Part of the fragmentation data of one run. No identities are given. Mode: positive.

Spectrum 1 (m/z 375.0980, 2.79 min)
strong (>30%): 313.128 315.108
medium (5-30%): 231.089 315.093 280.124 316.096 131.059 315.124 142.119 86.098 200.182 314.130 329.121 219.829 165.016 220.135 229.079 142.058

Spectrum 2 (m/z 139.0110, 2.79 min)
strong (>30%): 121.029 93.036
medium (5-30%): 93.031 80.951 65.045 122.030 65.041 122.046 95.064 81.071 81.045 80.946 122.092 65.035 94.067 80.979 77.039 79.951

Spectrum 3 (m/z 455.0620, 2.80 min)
strong (>30%): 213.009 289.062 231.020 187.027
medium (5-30%): 115.007 214.018 110.981 154.973 201.151 187.038 394.169 127.008 129.107 154.964
weak (<5%): 133.017 350.175 358.139 188.039

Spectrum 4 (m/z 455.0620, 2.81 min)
strong (>30%): 213.008 231.019
medium (5-30%): 187.028 289.055 289.067 154.965 214.016 115.009 437.045 110.973 191.062 116.071
weak (<5%): 439.168 246.143 266.120 279.107 307.094 133.019

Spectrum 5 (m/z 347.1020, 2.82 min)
strong (>30%): 301.122 301.139 185.086 203.051 185.076
medium (5-30%): 285.142 302.132 256.167 118.094 172.146 98.072 330.178 161.116 143.037 177.973 149.976 266.130 118.073

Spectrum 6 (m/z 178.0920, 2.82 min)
strong (>30%): 96.044
medium (5-30%): 96.051 89.040 93.979 123.067 81.045
weak (<5%): 91.051 120.077 68.057 97.046 97.055 121.093 96.962 178.089 55.055 92.060 108.052 118.069

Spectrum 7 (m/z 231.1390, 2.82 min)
strong (>30%): 72.080
medium (5-30%): 119.091 136.074 131.064 146.075 161.143 172.087 190.091 67.057 91.054 200.151 110.056 145.075 124.082 136.117 71.049 81.072 106.064

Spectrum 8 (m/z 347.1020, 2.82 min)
strong (>30%): 301.128 185.080
medium (5-30%): 201.123 185.048 285.134 221.971 273.094 248.083 221.090 243.043 105.037 302.159 243.128 167.069 150.100 243.117 169.968 259.070

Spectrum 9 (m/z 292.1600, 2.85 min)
strong (>30%): 210.078 192.072
medium (5-30%): 192.062 147.044 164.073 260.162 260.176 246.159 160.992 228.143 93.059 188.109 211.078 150.054 161.049 120.082
weak (<5%): 97.032 149.034

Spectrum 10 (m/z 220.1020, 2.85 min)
strong (>30%): 138.057
medium (5-30%): 139.059 92.046 91.057 115.052 92.051 92.056 133.013 176.070 149.087 132.045
weak (<5%): 94.072 123.068 138.965 146.063 142.069 146.070 160.084

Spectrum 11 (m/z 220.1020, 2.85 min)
strong (>30%): 138.058 138.052
medium (5-30%): 138.064 96.050 120.047 94.064 92.050 159.106 139.061 188.067 120.068 175.113 95.988
weak (<5%): 179.099 178.120 138.088 160.037 130.076

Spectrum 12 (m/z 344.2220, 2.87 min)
strong (>30%): 100.081 114.089 214.155 231.178 213.197 295.219
medium (5-30%): 262.949 230.238 201.127 309.129 239.139 201.138 196.170 309.186 213.171 218.161 118.085 214.140

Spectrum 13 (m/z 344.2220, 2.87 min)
strong (>30%): 185.093 114.093 143.122 176.972 266.034 197.056 305.127 55.054 231.166 172.056 144.086 148.037 100.075 196.175 200.127 130.069 159.002 213.193

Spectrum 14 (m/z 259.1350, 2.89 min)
strong (>30%): 114.092
medium (5-30%): 132.975 96.083
weak (<5%): 69.069 142.088 100.078 214.146 156.102 178.126 115.092 115.099 176.965 178.116 205.052 101.058 79.050 160.099

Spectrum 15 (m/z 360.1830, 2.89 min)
strong (>30%): 200.130 86.100
medium (5-30%): 199.184 307.167 258.171 116.075 278.142 86.092 226.088 149.033 70.066 241.154 139.036 182.116 343.149 127.077 142.126 164.104

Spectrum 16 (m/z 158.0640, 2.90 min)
strong (>30%): 143.074 115.055
medium (5-30%): 115.063 142.064 117.070 144.079 91.054 116.060 128.051
weak (<5%): 156.078 140.050 116.050 130.065 142.073 117.056

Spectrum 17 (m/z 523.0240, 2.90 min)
strong (>30%): 209.004
medium (5-30%): 165.012 357.021 295.028 165.020 193.967 210.008
weak (<5%): 339.016 295.045 137.016 209.999 296.012

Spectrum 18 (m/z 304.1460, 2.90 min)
strong (>30%): 126.056 286.167
medium (5-30%): 208.135 268.162 127.058 223.112 98.060 178.970 304.147 219.081 160.996 107.091 268.149 108.044 112.113 186.082 203.087 177.976

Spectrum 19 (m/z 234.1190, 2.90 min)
strong (>30%): 152.074 152.068
medium (5-30%): 99.008 93.061 105.034 93.056 149.022 176.115 107.080 98.024 106.031 160.097 99.020 100.014 117.069 134.063 106.065 72.021

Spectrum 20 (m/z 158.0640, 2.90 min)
strong (>30%): 143.074 115.055
medium (5-30%): 116.061 115.064 91.054 142.068 156.084 144.079 116.051
weak (<5%): 128.057 130.062 65.042 77.044 129.071 117.052

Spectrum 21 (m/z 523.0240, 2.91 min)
strong (>30%): 209.002
medium (5-30%): 165.014 193.965 357.022 210.008
weak (<5%): 295.027 191.986 357.007 193.981 165.026 191.996 339.024 379.056 300.008 296.017

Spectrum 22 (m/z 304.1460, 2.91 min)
strong (>30%): 126.055 286.162 208.132
medium (5-30%): 268.160 108.044 98.067 98.060 178.973 128.029 120.080 130.049 177.969 222.078 64.030 187.096 145.048 97.028 105.038

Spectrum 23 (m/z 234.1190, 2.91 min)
strong (>30%): 152.069 152.077 99.008
medium (5-30%): 172.078 176.117 188.144 153.073 93.057 175.045 107.074 128.068 133.055 134.056 154.089 128.058 165.006 179.163 175.106

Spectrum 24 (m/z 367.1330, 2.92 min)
strong (>30%): 175.088 175.079 163.087
medium (5-30%): 306.157 279.134 143.035 130.088 127.081 321.192 120.082 176.084 324.147 289.115 166.090 81.031 190.109 160.916 122.099

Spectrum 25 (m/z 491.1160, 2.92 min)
strong (>30%): 287.075 227.048 245.063
medium (5-30%): 84.051 289.061 237.056 409.948 325.146 172.039 473.263 329.076 211.015 259.070 404.968 329.090 231.032 245.079 133.094

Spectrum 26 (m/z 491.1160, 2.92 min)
strong (>30%): 287.076 227.057 289.064 213.008
medium (5-30%): 329.092 245.057 70.065 87.048 394.198 200.137 329.110 280.185 316.150 165.933 231.147 176.039 288.084 335.124

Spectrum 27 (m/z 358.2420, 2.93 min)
strong (>30%): 114.092 100.113 227.179 213.203 340.282
medium (5-30%): 196.174 213.190 340.265 100.119 197.129 224.087 209.159 194.087 99.011 169.082 256.034 175.114 214.197

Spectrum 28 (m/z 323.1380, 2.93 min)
strong (>30%): 177.057
medium (5-30%): 145.034 145.024 112.112 292.172 178.062 199.005 182.033 245.147 163.963 112.118 234.114 247.131 110.100 219.950 306.100 189.051 167.985

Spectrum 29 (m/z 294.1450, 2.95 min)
strong (>30%): 136.079
medium (5-30%): 121.025 219.026 136.069 213.083 119.048 91.058 187.111 134.067 204.024 123.068 132.045 248.130 151.079 219.102 163.067 119.004 178.085

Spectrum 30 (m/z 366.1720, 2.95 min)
strong (>30%): 366.176 130.110 120.086 263.133 348.200 120.077 203.034 281.141 268.104 176.063 98.071 102.060 282.158 139.077 253.066 275.147 108.098 321.098

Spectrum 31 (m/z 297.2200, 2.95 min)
strong (>30%): 112.113 83.086
medium (5-30%): 155.030 252.170 121.070 139.077 280.177 198.150 252.111 252.185 100.110 127.069 125.072 127.076 155.019 87.044 103.056 162.027

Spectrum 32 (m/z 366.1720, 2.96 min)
strong (>30%): 120.082 120.087 266.078 238.069 249.130 252.118 281.160 263.131 319.226 348.195 349.709 233.063 124.042 157.058 105.035 146.057 164.091 103.058

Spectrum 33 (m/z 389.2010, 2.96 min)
strong (>30%): 128.072 142.091 273.094
medium (5-30%): 84.079 130.088 126.063 142.081 203.100 137.148 302.158 84.084 129.109 230.175 129.076 143.112 216.009 116.071 287.167

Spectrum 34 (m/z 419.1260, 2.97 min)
strong (>30%): 357.154 359.136 244.164 258.178 320.108
medium (5-30%): 359.205 358.175 359.147 402.241 215.145 258.136 127.095 186.131 322.137 322.173 181.974 200.047 207.067

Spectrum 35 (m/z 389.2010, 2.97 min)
strong (>30%): 215.050 273.100 147.128 186.076 128.071 130.083 203.111 285.068 372.197 130.093 222.121 336.208 84.084 300.149
medium (5-30%): 142.080 239.026 116.913 152.092

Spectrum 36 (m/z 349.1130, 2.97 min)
strong (>30%): 175.039 261.134
medium (5-30%): 268.088 306.126 243.084 173.022 175.053 100.110 147.050 114.104 120.091 216.114 147.058 142.094 167.077 292.095 107.091 285.057

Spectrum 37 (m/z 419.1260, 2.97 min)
strong (>30%): 359.130 357.159 357.145 402.211 275.119 322.139
medium (5-30%): 278.143 317.128 316.165 157.081 194.045 258.175 275.109 308.242 318.126 251.058 201.103 227.043

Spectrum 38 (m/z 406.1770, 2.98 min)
strong (>30%): 388.200 370.189 389.197
medium (5-30%): 244.160 126.054 108.046 208.144 244.064 208.132 245.153 268.067 389.123 226.149 371.189 246.083 110.074 195.053 145.058

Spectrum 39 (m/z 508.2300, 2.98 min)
strong (>30%): 227.118 110.072 391.215 419.208 233.184 392.216
medium (5-30%): 437.219 280.062 209.104 231.121 391.201 491.235 138.070 98.063 111.075 248.097 202.074 233.161

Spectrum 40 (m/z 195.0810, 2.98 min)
strong (>30%): 95.023
medium (5-30%): 160.086 108.959 96.029 97.071 177.095 86.878 121.079 117.038 104.053 81.035 77.037 89.049 110.068 135.042 83.085 87.008
weak (<5%): 91.053

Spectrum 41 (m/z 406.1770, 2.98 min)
strong (>30%): 388.198 370.185 244.061
medium (5-30%): 126.056 389.198 208.135 388.176 208.144 145.051 208.127 126.065 221.137 227.113 286.179 226.146 370.204 142.096 190.118

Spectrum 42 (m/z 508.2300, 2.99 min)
strong (>30%): 110.072 391.214 227.113 391.197 110.080 450.683 392.210 391.227 411.189 238.125 419.186 93.050 157.089 420.221 214.044
medium (5-30%): 128.061 356.174 326.085

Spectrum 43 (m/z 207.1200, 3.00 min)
strong (>30%): 108.045 84.964 84.958
medium (5-30%): 133.085 163.083 125.036 98.980 109.040 117.047 71.068 179.065 120.045 189.100
weak (<5%): 107.050 125.069 151.026 80.049 81.053

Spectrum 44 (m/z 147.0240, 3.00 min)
strong (>30%): 92.051 102.035 130.027 130.036 120.044 129.048
medium (5-30%): 91.059 65.046 130.022 103.034 77.034 118.065 65.041 121.049 133.051 103.057 75.024 93.052

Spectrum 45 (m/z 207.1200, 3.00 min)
strong (>30%): 84.961 108.044
medium (5-30%): 108.050 138.969 65.045 121.076 107.073
weak (<5%): 189.088 148.111 165.091 174.040 134.058 133.080 134.038 205.065 145.038 120.950 190.124

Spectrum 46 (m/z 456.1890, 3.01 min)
strong (>30%): 315.130 411.196 315.142 383.200
medium (5-30%): 269.126 428.211 428.226 412.202 110.078 269.135 113.113 316.136 240.066 440.186 356.180 217.083 412.183 136.083

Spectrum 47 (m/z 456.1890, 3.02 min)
strong (>30%): 315.135 411.192
medium (5-30%): 383.201 412.191 270.113 269.134 316.140 428.216 428.239 183.126 439.174 269.125 190.057 438.191
weak (<5%): 265.097 174.153 295.145 297.129

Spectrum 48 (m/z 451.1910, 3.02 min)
strong (>30%): 451.189 100.118
medium (5-30%): 187.063 221.063 269.165 302.162 349.039 332.188 289.121 294.854 383.099 393.240 193.144 291.110 305.127 320.171 233.028 172.124

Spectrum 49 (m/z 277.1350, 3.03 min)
strong (>30%): 147.044
medium (5-30%): 119.048 147.054 177.072 180.145 139.072 179.086 201.049 220.147 218.110 131.048 177.064 218.124 119.058
weak (<5%): 277.136 133.077 148.043 152.037

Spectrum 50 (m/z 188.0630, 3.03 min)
strong (>30%): 104.052
medium (5-30%): 146.069 159.105 172.110 143.081 133.061 115.054 127.055 171.059 84.088 143.074 119.045 160.093 142.063 85.044 121.081 145.090
weak (<5%): 81.072

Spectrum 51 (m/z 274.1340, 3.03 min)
strong (>30%): 157.047 134.047 116.032 99.007 74.022 157.056 128.071 128.079
medium (5-30%): 88.038 152.105 139.071 107.058 70.029 170.121 101.063 195.031 217.051 99.003

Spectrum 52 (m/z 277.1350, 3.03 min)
strong (>30%): 147.046 147.054
medium (5-30%): 201.048 119.051 133.072 173.053 148.049 195.087 148.077 195.079 131.050 139.075 160.076 217.139 109.076 121.076 137.067 164.107

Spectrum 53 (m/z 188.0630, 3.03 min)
strong (>30%): 104.052
medium (5-30%): 158.097 144.088 146.097 143.048 78.044 159.083 159.107 89.039 156.100 173.091 147.106 105.076 170.996 115.061 121.093 173.071 69.024

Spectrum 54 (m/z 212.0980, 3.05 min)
strong (>30%): 130.051 85.031
medium (5-30%): 102.053 102.062 84.049 95.014 151.035 83.089 112.111
weak (<5%): 88.952 70.068 125.063 180.017 107.085 156.076 86.037 111.010 121.064

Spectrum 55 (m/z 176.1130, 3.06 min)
strong (>30%): 94.064
medium (5-30%): 89.041 91.057 116.979 161.087 78.039 93.062 95.066 115.065 116.931 68.057 121.085 128.054 107.051 105.039 117.033
weak (<5%): 72.933 107.036

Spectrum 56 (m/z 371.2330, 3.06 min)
strong (>30%): 114.092 227.173
medium (5-30%): 210.151 157.088 96.085 299.192 128.071 182.154 111.041 211.149 231.121 77.046 100.110 131.123 197.138 353.301 157.094 129.067

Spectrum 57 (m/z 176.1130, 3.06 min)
strong (>30%): 94.064 89.040
medium (5-30%): 117.068 130.064 117.062 103.054 176.112 65.996 116.981 105.069 95.068 63.025 78.033 106.041 134.088 147.100
weak (<5%): 117.033 134.035

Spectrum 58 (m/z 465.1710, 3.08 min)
strong (>30%): 412.235 234.151 241.064 152.060 361.048 214.152 325.112 393.256 201.102 271.032 293.184 358.110 394.139 314.086 266.163 446.302 206.125 263.104

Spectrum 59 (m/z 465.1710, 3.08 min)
strong (>30%): 278.101 319.119 129.103 100.077 405.183 448.285 208.140 446.289 448.223 320.848 411.282 231.103 385.158 84.082 317.116 158.119 196.044 120.082

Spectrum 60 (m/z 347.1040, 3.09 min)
strong (>30%): 301.128
medium (5-30%): 117.073 175.053 204.068 118.093 185.078 160.125 203.055 243.099 153.098
weak (<5%): 243.089 275.150 127.081 268.159 289.059 74.013 302.128 162.076

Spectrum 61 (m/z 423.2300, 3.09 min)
strong (>30%): 213.125 310.176 406.229 183.148
medium (5-30%): 116.069 183.157 197.131 211.142 384.131 195.120 214.133 175.112 406.252 70.063 167.091 215.093 311.176 229.112

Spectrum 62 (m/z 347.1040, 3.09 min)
strong (>30%): 301.132
medium (5-30%): 194.097 119.095 203.055 266.151 302.142 162.084 209.133 168.009 329.128 265.103 302.131 208.189 212.038 246.995 202.093 203.077 127.073

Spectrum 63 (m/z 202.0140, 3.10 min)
strong (>30%): 175.033 131.062 175.040
medium (5-30%): 104.055
weak (<5%): 92.049 120.043 176.035 173.082 98.966 132.048 87.006 74.060 132.062 80.056 135.042 140.050

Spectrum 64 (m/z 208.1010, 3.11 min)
strong (>30%): 84.962 84.957
medium (5-30%): 109.043 126.990 81.035 109.079 106.074 91.054 80.049 117.032 135.022 165.091
weak (<5%): 105.065 173.039 121.089 193.096 93.068 125.026

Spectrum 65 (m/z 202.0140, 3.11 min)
strong (>30%): 175.033
medium (5-30%): 131.060 176.039
weak (<5%): 143.057 131.070 158.069 176.031 113.046 92.055 147.053 156.069 143.063

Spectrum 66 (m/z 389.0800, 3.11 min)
strong (>30%): 215.051 263.154 273.102 132.075 273.090 285.056 371.109 210.077 215.064 306.126 283.116 346.179 225.077 348.132
medium (5-30%): 166.098 285.078 326.113 275.115

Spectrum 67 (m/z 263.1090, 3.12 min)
strong (>30%): 120.081
medium (5-30%): 136.078 116.077 116.067 70.065 121.083 77.043 182.071 103.052
weak (<5%): 163.085 130.053 217.054 102.050 152.072 103.064 122.104 133.031 91.054

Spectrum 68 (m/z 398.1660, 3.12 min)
strong (>30%): 352.189
medium (5-30%): 334.181 353.187 353.201 316.162 316.177 263.096 227.102
weak (<5%): 353.166 381.186 335.185 307.172 128.092 114.100 335.165 317.155 261.090 157.017

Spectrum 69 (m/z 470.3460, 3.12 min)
strong (>30%): 209.170 227.178 157.092 426.226 454.339 340.256 407.181 453.346 371.261 408.174 337.206 456.677
medium (5-30%): 234.097 320.078 332.153 128.070 355.133 244.214

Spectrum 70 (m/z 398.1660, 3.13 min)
strong (>30%): 352.187
medium (5-30%): 353.187 236.026 334.180 337.186 177.068 110.071 316.151 299.135 312.159 320.117 214.093 167.988 202.051 192.079 308.105 342.073 352.152

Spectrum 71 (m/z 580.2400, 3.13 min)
strong (>30%): 562.255 214.146 232.155 157.050 405.183
medium (5-30%): 214.157 175.067 97.033 406.217 130.055 152.056 215.153 389.187 563.226 519.213 561.314 139.039 406.180

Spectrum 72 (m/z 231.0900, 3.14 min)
strong (>30%): 91.057 158.063 172.070 147.084 146.096 204.080 172.082 107.047 87.049 131.092 83.047 93.067 163.076 130.062 143.018 172.119 173.118 86.028

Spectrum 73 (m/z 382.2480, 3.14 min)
strong (>30%): 100.111 100.117
medium (5-30%): 177.028 197.147 253.995 173.128 101.114 234.122 240.181 84.050 139.067 226.135 382.249 249.126 280.122 139.091 122.032 212.074

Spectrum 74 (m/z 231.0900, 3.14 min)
strong (>30%): 134.098 144.082 134.109 130.068 145.092 132.089 172.084 217.157 119.094 121.085 150.066 128.058 103.061 123.060 160.079 214.133 215.129 163.009

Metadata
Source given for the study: cover crops
Preparation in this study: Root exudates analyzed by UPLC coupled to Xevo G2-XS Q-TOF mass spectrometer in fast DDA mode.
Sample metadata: material: root exudate
Study: CoverCrop RootExudates LCMS/MS DDA
